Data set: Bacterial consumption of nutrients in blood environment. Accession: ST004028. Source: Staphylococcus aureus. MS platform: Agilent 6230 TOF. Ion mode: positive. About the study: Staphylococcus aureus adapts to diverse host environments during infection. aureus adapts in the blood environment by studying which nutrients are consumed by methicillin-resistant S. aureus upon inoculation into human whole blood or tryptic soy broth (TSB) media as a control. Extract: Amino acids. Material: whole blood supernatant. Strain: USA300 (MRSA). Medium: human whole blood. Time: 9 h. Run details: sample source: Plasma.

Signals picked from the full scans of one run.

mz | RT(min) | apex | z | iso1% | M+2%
439.153 | 4.62 | 7.0e3 | - | - | -
279.215 | 4.64 | 7.9e3 | - | - | -
147.093 | 4.65 | 2.5e4 | - | - | -
817.615 | 4.65 | 2.5e4 | 1 | 60 | -
781.055 | 4.65 | 1.7e4 | - | - | -
679.308 | 4.65 | 1.5e4 | 1 | 45 | -
865.534 | 4.65 | 9.9e3 | 1 | 68 | -
197.120 | 4.67 | 2.7e4 | - | - | -
146.981 | 4.67 | 2.1e4 | - | - | -
849.554 | 4.67 | 6.6e3 | - | - | -
838.513 | 4.69 | 1.8e4 | 1 | 55 | 64
222.121 | 4.69 | 7.0e3 | - | - | -
349.180 | 4.70 | 1.2e4 | - | - | -
314.221 | 4.70 | 1.1e4 | - | - | -
295.209 | 4.70 | 1.0e4 | - | - | -
965.472 | 4.70 | 7.7e3 | - | - | -
677.337 | 4.70 | 6.9e3 | - | - | -
341.052 | 4.72 | 1.4e4 | - | - | -
771.143 | 4.72 | 7.1e3 | - | - | -
268.108 | 4.74 | 2.6e4 | - | - | -
790.576 | 4.74 | 1.5e4 | - | - | -
458.370 | 4.74 | 1.0e4 | - | - | -
169.093 | 4.74 | 8.9e3 | - | - | -
497.257 | 4.74 | 6.9e3 | - | - | -
481.281 | 4.74 | 6.8e3 | - | - | -
312.225 | 4.74 | 6.6e3 | - | - | -
352.245 | 4.74 | 6.6e3 | - | - | -
181.106 | 4.75 | 2.3e4 | - | - | -
269.111 | 4.75 | 1.7e4 | - | - | -
564.356 | 4.75 | 8.7e3 | - | - | -
569.323 | 4.75 | 6.9e3 | - | - | -
141.090 | 4.77 | 9.9e3 | - | - | -
408.336 | 4.77 | 9.8e3 | - | - | -
372.307 | 4.77 | 8.9e3 | - | - | -
453.329 | 4.79 | 7.7e3 | - | - | -
425.214 | 4.79 | 7.0e3 | - | - | -
467.118 | 4.79 | 6.7e3 | - | - | -
147.103 | 4.80 | 2.4e4 | - | - | -
335.039 | 4.80 | 9.2e3 | - | - | -
313.056 | 4.82 | 3.1e4 | - | - | -
148.125 | 4.82 | 1.1e4 | - | - | -
141.136 | 4.82 | 7.3e3 | - | - | -
136.072 | 4.82 | 6.6e3 | - | - | -
108.042 | 4.84 | 1.5e4 | - | - | -
215.129 | 4.84 | 1.5e4 | - | - | -
269.030 | 4.84 | 1.3e4 | - | - | -
539.383 | 4.84 | 1.0e4 | - | - | -
483.274 | 4.84 | 8.5e3 | - | - | -
249.158 | 4.84 | 7.7e3 | - | - | -
65.019 | 4.85 | 3.8e4 | - | - | -
473.107 | 4.85 | 2.9e4 | - | - | -
218.077 | 4.85 | 1.2e4 | - | - | -
605.145 | 4.85 | 1.1e4 | - | - | -
165.101 | 4.85 | 1.0e4 | - | - | -
1096.495 | 4.85 | 9.8e3 | 1 | 60 | -
565.365 | 4.85 | 8.3e3 | - | - | -
722.503 | 4.85 | 8.1e3 | - | - | -
488.356 | 4.85 | 7.7e3 | - | - | -
440.232 | 4.87 | 2.3e4 | - | - | -
1118.470 | 4.87 | 1.7e4 | 1 | 54 | -
293.169 | 4.87 | 9.6e3 | - | - | -
169.095 | 4.87 | 8.5e3 | - | - | -
931.598 | 4.87 | 7.4e3 | - | - | -
325.096 | 4.87 | 6.7e3 | - | - | -
190.021 | 4.89 | 3.5e4 | - | - | -
215.068 | 4.89 | 3.0e4 | - | - | -
111.064 | 4.89 | 2.1e4 | - | - | -
299.046 | 4.89 | 1.4e4 | - | - | -
232.086 | 4.89 | 1.2e4 | - | - | -
250.181 | 4.89 | 1.1e4 | - | - | -
270.318 | 4.89 | 8.5e3 | - | - | -
103.129 | 4.89 | 8.3e3 | - | - | -
407.337 | 4.89 | 8.3e3 | - | - | -
372.302 | 4.89 | 8.0e3 | - | - | -
356.291 | 4.89 | 7.9e3 | - | - | -
149.020 | 4.89 | 7.9e3 | - | - | -
393.214 | 4.89 | 6.8e3 | - | - | -
178.127 | 4.90 | 2.4e4 | - | - | -
561.235 | 4.90 | 1.5e4 | - | - | -
132.002 | 4.90 | 1.4e4 | - | - | -
429.373 | 4.90 | 1.1e4 | - | - | -
413.304 | 4.90 | 1.0e4 | - | - | -
452.380 | 4.90 | 1.0e4 | - | - | -
158.965 | 4.90 | 7.6e3 | - | - | -
496.406 | 4.90 | 6.8e3 | - | - | -
505.200 | 4.90 | 6.7e3 | - | - | -
428.375 | 4.92 | 2.8e4 | - | - | -
262.183 | 4.92 | 2.8e4 | - | - | -
450.360 | 4.92 | 1.4e4 | - | - | -
173.032 | 4.92 | 1.4e4 | - | - | -
151.090 | 4.92 | 1.1e4 | - | - | -
165.105 | 4.92 | 1.0e4 | - | - | -
397.226 | 4.92 | 9.7e3 | - | - | -
226.154 | 4.92 | 8.9e3 | - | - | -
286.212 | 4.92 | 7.7e3 | - | - | -
377.196 | 4.92 | 6.7e3 | - | - | -
448.345 | 4.94 | 3.8e4 | 1 | 34 | -
559.520 | 4.94 | 3.0e4 | 1 | 43 | -
147.072 | 4.94 | 2.3e4 | - | - | -
376.181 | 4.94 | 1.4e4 | - | - | -
